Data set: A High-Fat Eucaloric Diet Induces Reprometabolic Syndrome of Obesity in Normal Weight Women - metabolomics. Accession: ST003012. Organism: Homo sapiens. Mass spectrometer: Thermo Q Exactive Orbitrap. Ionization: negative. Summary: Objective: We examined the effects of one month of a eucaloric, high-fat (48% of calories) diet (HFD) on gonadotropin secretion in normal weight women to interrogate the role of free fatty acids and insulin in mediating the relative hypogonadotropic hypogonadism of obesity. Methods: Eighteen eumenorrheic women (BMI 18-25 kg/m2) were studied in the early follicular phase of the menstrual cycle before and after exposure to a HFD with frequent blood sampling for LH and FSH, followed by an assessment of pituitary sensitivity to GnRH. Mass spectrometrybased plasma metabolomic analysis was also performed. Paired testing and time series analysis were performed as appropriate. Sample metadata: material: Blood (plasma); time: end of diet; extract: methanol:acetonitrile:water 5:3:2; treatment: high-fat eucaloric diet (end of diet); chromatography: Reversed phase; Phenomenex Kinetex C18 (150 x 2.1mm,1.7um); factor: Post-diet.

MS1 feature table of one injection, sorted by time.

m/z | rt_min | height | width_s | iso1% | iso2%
819.596 | 3.82 | 6.3e4 | 5 | - | -
176.894 | 3.82 | 6.0e4 | 3 | - | -
187.119 | 3.82 | 5.5e4 | 2 | - | -
171.047 | 3.82 | 5.2e4 | 15 | - | -
638.278 | 3.82 | 5.1e4 | 4 | - | -
183.934 | 3.82 | 4.6e4 | 2 | - | -
114.948 | 3.82 | 4.6e4 | 2 | - | -
112.986 | 3.82 | 4.6e4 | 2 | - | -
208.934 | 3.82 | 4.6e4 | 2 | - | -
217.046 | 3.83 | 5.2e4 | 4 | - | -
288.948 | 3.83 | 4.4e4 | 8 | - | -
171.102 | 3.84 | 8.2e4 | 14 | - | -
115.002 | 3.84 | 6.1e4 | 8 | - | -
114.055 | 3.84 | 4.7e4 | 6 | - | -
113.023 | 3.84 | 3.8e4 | 4 | - | -
500.279 | 3.84 | 3.7e5 | 4 | 31 | -
138.970 | 3.84 | 4.4e4 | 6 | - | -
93.000 | 3.84 | 3.7e4 | 10 | - | -
344.006 | 3.85 | 1.1e5 | 7 | - | -
88.039 | 3.85 | 9.0e4 | 3 | - | -
211.919 | 3.85 | 7.0e4 | 23 | - | -
172.070 | 3.85 | 5.0e4 | 10 | - | -
146.101 | 3.85 | 4.8e4 | 3 | - | -
116.936 | 3.85 | 4.0e4 | 3 | - | -
281.249 | 3.85 | 2.6e5 | 5 | 20 | -
158.071 | 3.85 | 1.1e5 | 14 | - | -
233.867 | 3.85 | 8.1e4 | 11 | - | -
201.957 | 3.85 | 7.0e4 | 8 | - | -
279.233 | 3.85 | 5.4e4 | 5 | - | -
622.335 | 3.85 | 5.0e4 | 5 | - | -
149.046 | 3.86 | 2.4e5 | 25 | - | -
81.044 | 3.86 | 1.7e5 | 9 | - | -
103.002 | 3.86 | 1.6e5 | 6 | - | -
111.055 | 3.86 | 1.4e5 | 28 | - | -
213.090 | 3.86 | 1.1e5 | 4 | - | -
94.040 | 3.86 | 1.0e5 | 4 | - | -
122.071 | 3.86 | 8.4e4 | 7 | - | -
192.077 | 3.86 | 6.7e4 | 28 | - | -
146.024 | 3.86 | 5.8e4 | 17 | - | -
219.088 | 3.86 | 5.3e4 | 24 | - | -
203.030 | 3.86 | 5.1e4 | 9 | - | -
253.217 | 3.86 | 4.7e4 | 3 | - | -
116.914 | 3.86 | 4.4e4 | 6 | - | -
135.038 | 3.86 | 4.3e4 | 13 | - | -
203.057 | 3.86 | 3.7e4 | 3 | - | -
117.923 | 3.86 | 3.7e4 | 4 | - | -
179.093 | 3.86 | 3.5e4 | 5 | - | -
112.003 | 3.86 | 3.4e4 | 7 | - | -
116.935 | 3.86 | 3.3e4 | 3 | - | -
134.071 | 3.87 | 3.7e5 | 7 | - | -
144.056 | 3.87 | 3.7e5 | 9 | - | -
116.024 | 3.87 | 3.6e5 | 22 | - | -
186.078 | 3.87 | 3.5e5 | 9 | - | -
162.066 | 3.87 | 3.2e5 | 23 | - | -
96.055 | 3.87 | 3.1e5 | 7 | - | -
146.071 | 3.87 | 3.1e5 | 10 | - | -
175.062 | 3.87 | 2.8e5 | 4 | - | -
172.062 | 3.87 | 2.5e5 | 4 | - | -
177.077 | 3.87 | 2.5e5 | 12 | - | -
135.055 | 3.87 | 2.1e5 | 23 | - | -
189.078 | 3.87 | 2.0e5 | 4 | - | -
198.078 | 3.87 | 2.0e5 | 5 | - | -
80.024 | 3.87 | 1.7e5 | 6 | - | -
133.040 | 3.87 | 1.7e5 | 27 | - | -
142.040 | 3.87 | 1.6e5 | 4 | - | -
178.061 | 3.87 | 1.6e5 | 28 | - | -
161.046 | 3.87 | 1.5e5 | 27 | - | -
156.056 | 3.87 | 1.5e5 | 4 | - | -
187.062 | 3.87 | 1.4e5 | 4 | - | -
202.073 | 3.87 | 1.4e5 | 4 | - | -
90.008 | 3.87 | 1.3e5 | 2 | - | -
185.083 | 3.87 | 1.3e5 | 5 | - | -
135.066 | 3.87 | 1.3e5 | 4 | - | -
164.082 | 3.87 | 1.3e5 | 12 | - | -
183.067 | 3.87 | 1.3e5 | 9 | - | -
174.078 | 3.87 | 1.2e5 | 4 | - | -
210.078 | 3.87 | 1.2e5 | 4 | - | -
201.135 | 3.87 | 1.2e5 | 4 | - | -
115.029 | 3.87 | 1.1e5 | 22 | - | -
173.046 | 3.87 | 1.1e5 | 25 | - | -
117.045 | 3.87 | 1.1e5 | 20 | - | -
216.089 | 3.87 | 1.1e5 | 4 | - | -
174.066 | 3.87 | 1.0e5 | 22 | - | -
110.071 | 3.87 | 1.0e5 | 6 | - | -
169.051 | 3.87 | 9.1e4 | 12 | - | -
143.035 | 3.87 | 8.9e4 | 6 | - | -
191.093 | 3.87 | 8.7e4 | 18 | - | -
188.057 | 3.87 | 8.3e4 | 4 | - | -
147.055 | 3.87 | 7.4e4 | 26 | - | -
196.062 | 3.87 | 7.2e4 | 12 | - | -
146.046 | 3.87 | 7.0e4 | 4 | - | -
66.008 | 3.87 | 6.9e4 | 30 | - | -
126.066 | 3.87 | 6.4e4 | 9 | - | -
149.082 | 3.87 | 5.9e4 | 12 | - | -
172.051 | 3.87 | 5.8e4 | 25 | - | -
147.030 | 3.87 | 5.7e4 | 26 | - | -
155.035 | 3.87 | 5.5e4 | 12 | - | -
170.046 | 3.87 | 5.2e4 | 2 | - | -
365.219 | 3.87 | 4.9e4 | 5 | - | -
200.057 | 3.87 | 4.8e4 | 15 | - | -
126.055 | 3.87 | 4.5e4 | 28 | - | -
96.044 | 3.87 | 4.2e4 | 25 | - | -
85.039 | 3.87 | 3.6e4 | 6 | - | -
174.933 | 3.87 | 1.5e5 | 12 | - | -
190.073 | 3.87 | 1.3e5 | 4 | - | -
232.869 | 3.87 | 9.6e4 | 11 | - | -
325.912 | 3.87 | 7.7e4 | 9 | - | -
130.964 | 3.87 | 7.5e4 | 13 | - | -
228.089 | 3.87 | 7.3e4 | 5 | - | -
176.082 | 3.87 | 7.3e4 | 20 | - | -
297.244 | 3.87 | 7.3e4 | 5 | - | -
142.943 | 3.87 | 7.2e4 | 11 | - | -
237.089 | 3.87 | 6.7e4 | 3 | - | -
239.105 | 3.87 | 6.6e4 | 3 | - | -
129.044 | 3.87 | 6.0e4 | 20 | - | -
158.035 | 3.87 | 5.9e4 | 22 | - | -
238.969 | 3.87 | 5.3e4 | 11 | - | -
211.073 | 3.87 | 5.3e4 | 6 | - | -
197.083 | 3.87 | 5.3e4 | 4 | - | -
199.062 | 3.87 | 5.2e4 | 15 | - | -
149.071 | 3.87 | 5.1e4 | 3 | - | -
176.057 | 3.87 | 5.0e4 | 3 | - | -
100.924 | 3.87 | 4.9e4 | 10 | - | -
207.088 | 3.87 | 4.9e4 | 25 | - | -
299.045 | 3.87 | 4.6e4 | 10 | - | -
229.084 | 3.87 | 4.5e4 | 3 | - | -
84.021 | 3.87 | 4.1e4 | 8 | - | -
240.077 | 3.87 | 3.7e4 | 2 | - | -
299.099 | 3.88 | 1.8e5 | 11 | - | -
176.970 | 3.88 | 1.3e5 | 15 | - | -
612.262 | 3.88 | 1.1e5 | 5 | 44 | -
608.319 | 3.88 | 7.7e4 | 7 | - | -
112.936 | 3.88 | 3.9e4 | 3 | - | -
116.940 | 3.88 | 3.8e4 | 8 | - | -
171.498 | 3.88 | 3.7e4 | 4 | - | -
221.958 | 3.88 | 3.9e5 | 12 | - | -
177.967 | 3.88 | 3.4e5 | 15 | - | -
131.081 | 3.88 | 3.2e5 | 9 | - | -
271.941 | 3.88 | 1.7e5 | 11 | - | -
178.965 | 3.88 | 5.4e4 | 14 | - | -
230.105 | 3.88 | 4.8e4 | 20 | - | -
175.861 | 3.88 | 4.7e4 | 5 | - | -
339.928 | 3.88 | 4.3e4 | 6 | - | -
274.932 | 3.88 | 3.5e4 | 4 | - | -
239.078 | 3.89 | 3.6e5 | 14 | - | -
236.971 | 3.89 | 3.4e5 | 13 | - | -
207.942 | 3.89 | 2.0e5 | 15 | - | -
100.003 | 3.89 | 1.9e5 | 9 | - | -
222.955 | 3.89 | 1.9e5 | 15 | - | -
92.032 | 3.89 | 1.2e5 | 25 | - | -
219.851 | 3.89 | 1.1e5 | 16 | - | -
130.086 | 3.89 | 1.1e5 | 5 | - | -
157.086 | 3.89 | 7.1e4 | 19 | - | -
116.070 | 3.89 | 6.8e4 | 8 | - | -
104.034 | 3.89 | 6.7e4 | 6 | - | -
376.297 | 3.89 | 5.9e4 | 5 | - | -
94.003 | 3.89 | 5.8e4 | 9 | - | -
210.900 | 3.89 | 5.3e4 | 16 | - | -
242.080 | 3.89 | 4.6e4 | 3 | - | -
168.042 | 3.89 | 4.5e4 | 6 | - | -
99.007 | 3.89 | 4.1e4 | 9 | - | -
113.988 | 3.89 | 3.3e4 | 4 | - | -
228.064 | 3.89 | 8.3e4 | 4 | - | -
240.982 | 3.89 | 6.5e4 | 6 | - | -
290.894 | 3.89 | 4.9e4 | 18 | - | -
236.977 | 3.89 | 4.4e4 | 9 | - | -
257.925 | 3.90 | 3.2e5 | 19 | - | -
116.948 | 3.90 | 8.0e4 | 15 | - | -
174.863 | 3.90 | 6.0e4 | 15 | - | -
254.997 | 3.90 | 5.6e4 | 6 | - | -
162.967 | 3.90 | 4.3e4 | 3 | - | -
118.943 | 3.91 | 4.2e4 | 12 | - | -
137.023 | 3.91 | 3.7e4 | 6 | - | -
242.176 | 3.91 | 3.0e4 | 2 | - | -
260.902 | 3.91 | 3.6e4 | 12 | - | -
276.948 | 3.92 | 5.5e4 | 5 | - | -
132.978 | 3.92 | 4.1e4 | 6 | - | -
113.023 | 3.92 | 4.0e4 | 24 | - | -
96.975 | 3.92 | 4.0e4 | 12 | - | -
69.016 | 3.92 | 3.1e4 | 2 | - | -
176.949 | 3.92 | 1.9e5 | 11 | - | -
240.945 | 3.92 | 5.5e4 | 6 | - | -
236.878 | 3.92 | 3.7e4 | 4 | - | -
213.935 | 3.92 | 3.3e4 | 5 | - | -
161.010 | 3.92 | 2.5e4 | 4 | - | -
232.925 | 3.93 | 2.1e5 | 12 | - | -
72.992 | 3.93 | 2.1e5 | 11 | - | -
163.952 | 3.93 | 2.1e5 | 15 | - | -
234.920 | 3.93 | 1.7e5 | 9 | - | -
162.934 | 3.93 | 1.4e5 | 16 | - | -
202.026 | 3.93 | 9.5e4 | 14 | - | -
276.874 | 3.93 | 8.0e4 | 3 | - | -
98.971 | 3.93 | 7.7e4 | 5 | - | -
199.919 | 3.93 | 7.1e4 | 17 | - | -
274.880 | 3.93 | 6.6e4 | 4 | - | -
108.044 | 3.93 | 5.5e4 | 28 | - | -
289.897 | 3.93 | 4.9e4 | 16 | - | -
311.896 | 3.93 | 4.2e4 | 6 | - | -
146.994 | 3.93 | 4.0e4 | 5 | - | -
144.976 | 3.93 | 4.0e4 | 3 | - | -
270.943 | 3.93 | 3.9e4 | 22 | - | -
242.941 | 3.93 | 3.8e4 | 3 | - | -
117.931 | 3.93 | 3.8e4 | 19 | - | -
290.964 | 3.93 | 6.1e4 | 6 | - | -
292.891 | 3.93 | 5.5e4 | 12 | - | -
312.899 | 3.93 | 4.4e4 | 8 | - | -
300.912 | 3.93 | 4.0e4 | 4 | - | -
84.989 | 3.94 | 3.9e4 | 5 | - | -
99.007 | 3.94 | 3.5e4 | 8 | - | -
194.923 | 3.94 | 3.2e4 | 8 | - | -
164.946 | 3.94 | 3.2e4 | 3 | - | -
185.046 | 3.95 | 4.8e4 | 19 | - | -
199.073 | 3.95 | 3.8e4 | 3 | - | -
201.089 | 3.95 | 3.7e4 | 2 | - | -
170.071 | 3.95 | 3.5e4 | 10 | - | -
147.920 | 3.95 | 6.3e4 | 18 | - | -
148.918 | 3.95 | 5.4e4 | 13 | - | -
208.934 | 3.95 | 4.7e4 | 5 | - | -
218.104 | 3.95 | 4.0e4 | 10 | - | -
237.089 | 3.95 | 3.6e4 | 4 | - | -
224.094 | 3.95 | 3.5e4 | 4 | - | -
160.938 | 3.96 | 3.6e5 | 15 | - | -
146.922 | 3.96 | 1.4e5 | 16 | - | -
275.881 | 3.96 | 1.3e5 | 14 | - | -
193.926 | 3.96 | 9.8e4 | 13 | - | -
117.066 | 3.96 | 6.9e4 | 20 | - | -
292.946 | 3.96 | 5.7e4 | 10 | - | -
106.043 | 3.96 | 5.4e4 | 6 | - | -
241.085 | 3.96 | 4.1e4 | 2 | - | -
112.998 | 3.96 | 3.4e4 | 4 | - | -
182.057 | 3.96 | 3.1e4 | 3 | - | -
132.039 | 3.96 | 3.1e4 | 5 | - | -
129.018 | 3.96 | 2.9e4 | 6 | - | -
117.003 | 3.96 | 2.6e4 | 3 | - | -
243.909 | 3.97 | 3.7e5 | 16 | - | -
206.944 | 3.97 | 2.5e5 | 17 | - | -
161.913 | 3.97 | 1.6e5 | 8 | - | -
208.940 | 3.97 | 1.1e5 | 15 | - | -
192.928 | 3.97 | 9.5e4 | 14 | - | -
310.902 | 3.97 | 7.6e4 | 13 | - | -
125.071 | 3.97 | 6.3e4 | 21 | - | -
233.924 | 3.97 | 4.1e4 | 8 | - | -
161.936 | 3.97 | 4.1e4 | 11 | - | -
199.883 | 3.97 | 3.8e4 | 7 | - | -
116.914 | 3.97 | 3.7e4 | 2 | - | -
300.900 | 3.97 | 3.4e4 | 5 | - | -
212.901 | 3.97 | 3.1e4 | 3 | - | -
173.008 | 3.97 | 3.0e4 | 4 | - | -
116.936 | 3.97 | 2.7e4 | 4 | - | -
226.073 | 3.98 | 3.0e4 | 3 | - | -
238.913 | 3.98 | 3.5e4 | 14 | - | -
149.936 | 3.99 | 1.1e5 | 16 | - | -
102.932 | 3.99 | 4.2e4 | 9 | - | -
203.004 | 3.99 | 2.9e4 | 3 | - | -
148.070 | 3.99 | 2.7e4 | 2 | - | -
175.861 | 3.99 | 2.6e4 | 2 | - | -
316.890 | 4.00 | 6.5e4 | 8 | - | -
119.961 | 4.00 | 3.3e4 | 8 | - | -
171.077 | 4.00 | 2.8e4 | 7 | - | -
134.895 | 4.01 | 5.8e4 | 3 | - | -
171.138 | 4.01 | 4.9e4 | 25 | - | -
165.066 | 4.01 | 2.7e4 | 3 | - | -
77.013 | 4.02 | 3.4e4 | 4 | - | -
191.947 | 4.02 | 3.2e4 | 4 | - | -
199.850 | 4.02 | 4.2e4 | 12 | - | -
98.954 | 4.03 | 8.8e4 | 17 | - | -
84.021 | 4.03 | 3.9e4 | 23 | - | -
188.949 | 4.03 | 3.9e4 | 6 | - | -
213.935 | 4.03 | 3.1e4 | 4 | - | -
256.927 | 4.04 | 7.0e4 | 22 | - | -
123.901 | 4.04 | 3.8e4 | 10 | - | -
341.796 | 4.04 | 3.4e4 | 9 | - | -
244.908 | 4.04 | 2.7e4 | 8 | - | -
217.854 | 4.05 | 3.9e5 | 8 | - | -
292.837 | 4.05 | 1.2e5 | 7 | - | -
137.891 | 4.05 | 9.2e4 | 11 | - | -
342.799 | 4.05 | 7.2e4 | 13 | - | -
288.899 | 4.05 | 4.4e4 | 21 | - | -
153.913 | 4.05 | 4.1e4 | 13 | - | -
135.894 | 4.05 | 2.7e5 | 15 | - | -
196.885 | 4.05 | 1.9e5 | 15 | - | -
214.859 | 4.05 | 1.9e5 | 9 | - | -
200.858 | 4.05 | 1.8e5 | 10 | - | -
132.899 | 4.05 | 1.3e5 | 15 | - | -
339.796 | 4.05 | 8.8e4 | 20 | - | -
274.884 | 4.05 | 8.3e4 | 16 | - | -
317.779 | 4.05 | 4.1e4 | 5 | - | -
150.889 | 4.05 | 3.7e4 | 10 | - | -
234.820 | 4.05 | 3.5e4 | 4 | - | -
206.961 | 4.05 | 3.4e4 | 5 | - | -
116.924 | 4.06 | 2.0e5 | 12 | - | -
218.853 | 4.06 | 1.1e5 | 11 | - | -
197.903 | 4.06 | 1.0e5 | 17 | - | -
78.958 | 4.06 | 9.5e4 | 17 | - | -
113.071 | 4.06 | 4.8e4 | 15 | - | -
114.935 | 4.06 | 4.0e4 | 12 | - | -
293.892 | 4.06 | 4.0e4 | 11 | - | -
102.932 | 4.06 | 3.7e4 | 5 | - | -
84.989 | 4.06 | 3.4e4 | 6 | - | -
176.894 | 4.06 | 3.3e4 | 7 | - | -
255.100 | 4.06 | 3.3e4 | 8 | - | -
199.073 | 4.06 | 3.2e4 | 4 | - | -
109.003 | 4.06 | 3.1e4 | 2 | - | -
241.084 | 4.06 | 2.8e4 | 3 | - | -
197.083 | 4.06 | 2.7e4 | 2 | - | -
112.003 | 4.06 | 2.6e4 | 2 | - | -
174.946 | 4.08 | 2.7e5 | 17 | - | -
316.779 | 4.08 | 1.4e5 | 6 | - | -
334.798 | 4.08 | 1.0e5 | 15 | - | -
196.894 | 4.08 | 7.5e4 | 12 | - | -
154.974 | 4.08 | 5.2e4 | 11 | - | -
276.879 | 4.08 | 4.5e4 | 14 | - | -
134.972 | 4.08 | 3.7e4 | 5 | - | -
192.088 | 4.08 | 3.2e4 | 4 | - | -
178.073 | 4.08 | 3.1e4 | 18 | - | -
112.998 | 4.08 | 3.1e4 | 5 | - | -
336.796 | 4.08 | 7.2e4 | 15 | - | -
201.858 | 4.08 | 3.8e4 | 8 | - | -
131.060 | 4.09 | 3.5e4 | 5 | - | -
156.077 | 4.10 | 2.9e4 | 5 | - | -
201.078 | 4.11 | 9.9e4 | 23 | - | -
145.040 | 4.11 | 3.2e4 | 9 | - | -
171.077 | 4.11 | 2.9e4 | 5 | - | -
83.032 | 4.11 | 5.0e4 | 19 | - | -
243.100 | 4.11 | 3.4e4 | 4 | - | -
164.057 | 4.11 | 3.1e4 | 4 | - | -
340.796 | 4.12 | 1.7e5 | 16 | - | -
285.990 | 4.12 | 1.3e5 | 9 | - | -
338.795 | 4.12 | 1.2e5 | 16 | - | -
337.797 | 4.12 | 1.2e5 | 16 | - | -
242.911 | 4.12 | 4.9e4 | 18 | - | -
217.073 | 4.12 | 4.4e4 | 21 | - | -
165.066 | 4.12 | 4.0e4 | 13 | - | -
202.903 | 4.12 | 3.6e4 | 15 | - | -
163.050 | 4.12 | 3.5e4 | 19 | - | -
213.078 | 4.12 | 3.4e4 | 12 | - | -
99.007 | 4.12 | 2.8e4 | 3 | - | -
210.921 | 4.12 | 4.1e4 | 22 | - | -
125.928 | 4.13 | 2.5e4 | 3 | - | -
123.038 | 4.14 | 4.0e4 | 23 | - | -
77.013 | 4.14 | 3.5e4 | 14 | - | -
206.068 | 4.14 | 3.1e4 | 17 | - | -
164.944 | 4.14 | 2.7e4 | 3 | - | -
244.084 | 4.14 | 2.5e4 | 7 | - | -
188.009 | 4.15 | 1.5e5 | 9 | - | -
162.954 | 4.15 | 1.2e5 | 7 | - | -
244.925 | 4.15 | 1.0e5 | 21 | - | -
96.976 | 4.15 | 9.8e4 | 10 | - | -
230.909 | 4.15 | 8.0e4 | 10 | - | -
164.934 | 4.15 | 5.9e4 | 8 | - | -
196.905 | 4.15 | 5.9e4 | 20 | - | -
129.003 | 4.15 | 5.4e4 | 21 | - | -
137.054 | 4.15 | 5.3e4 | 25 | - | -
167.057 | 4.15 | 5.1e4 | 21 | - | -
117.003 | 4.15 | 5.0e4 | 14 | - | -
139.061 | 4.15 | 4.8e4 | 23 | - | -
178.950 | 4.15 | 4.3e4 | 15 | - | -
156.962 | 4.15 | 3.4e4 | 6 | - | -
214.933 | 4.15 | 3.4e4 | 2 | - | -
133.922 | 4.15 | 3.3e4 | 21 | - | -
148.949 | 4.15 | 3.1e4 | 6 | - | -
170.978 | 4.15 | 2.9e4 | 9 | - | -
96.027 | 4.15 | 2.8e4 | 6 | - | -
153.913 | 4.15 | 2.5e4 | 5 | - | -
223.977 | 4.15 | 1.6e5 | 9 | - | -
179.057 | 4.15 | 1.1e5 | 22 | - | -
134.959 | 4.15 | 1.0e5 | 11 | - | -
193.072 | 4.15 | 1.0e5 | 26 | - | -
124.039 | 4.15 | 5.5e4 | 24 | - | -
336.957 | 4.15 | 4.5e4 | 5 | - | -
156.907 | 4.15 | 4.3e4 | 8 | - | -
234.885 | 4.15 | 3.7e4 | 3 | - | -
218.068 | 4.15 | 3.5e4 | 15 | - | -
201.904 | 4.15 | 3.3e4 | 14 | - | -
136.039 | 4.15 | 3.0e4 | 3 | - | -
276.896 | 4.15 | 2.9e4 | 6 | - | -
234.099 | 4.15 | 2.5e4 | 4 | - | -
236.992 | 4.16 | 3.6e5 | 10 | - | -
240.933 | 4.16 | 3.4e5 | 20 | - | -
238.870 | 4.16 | 2.3e5 | 39 | - | -
180.965 | 4.16 | 2.2e5 | 10 | 12 | 23
144.998 | 4.16 | 2.2e5 | 8 | 18 | -
189.007 | 4.16 | 2.0e5 | 8 | - | -
166.061 | 4.16 | 1.8e5 | 25 | - | -
209.961 | 4.16 | 1.8e5 | 10 | - | -
160.051 | 4.16 | 1.7e5 | 27 | - | -
254.949 | 4.16 | 1.6e5 | 14 | - | -
154.061 | 4.16 | 1.5e5 | 25 | - | -
203.023 | 4.16 | 1.4e5 | 7 | - | -
236.870 | 4.16 | 1.3e5 | 34 | - | -
242.873 | 4.16 | 1.2e5 | 40 | - | -
194.981 | 4.16 | 1.2e5 | 10 | - | -
112.039 | 4.16 | 1.1e5 | 25 | - | -
238.989 | 4.16 | 7.1e4 | 7 | - | -
168.077 | 4.16 | 6.2e4 | 26 | - | -
203.057 | 4.16 | 5.7e4 | 15 | - | -
237.992 | 4.16 | 5.5e4 | 8 | - | -
212.937 | 4.16 | 4.5e4 | 11 | - | -
177.041 | 4.16 | 4.3e4 | 25 | - | -
300.900 | 4.16 | 4.1e4 | 11 | - | -
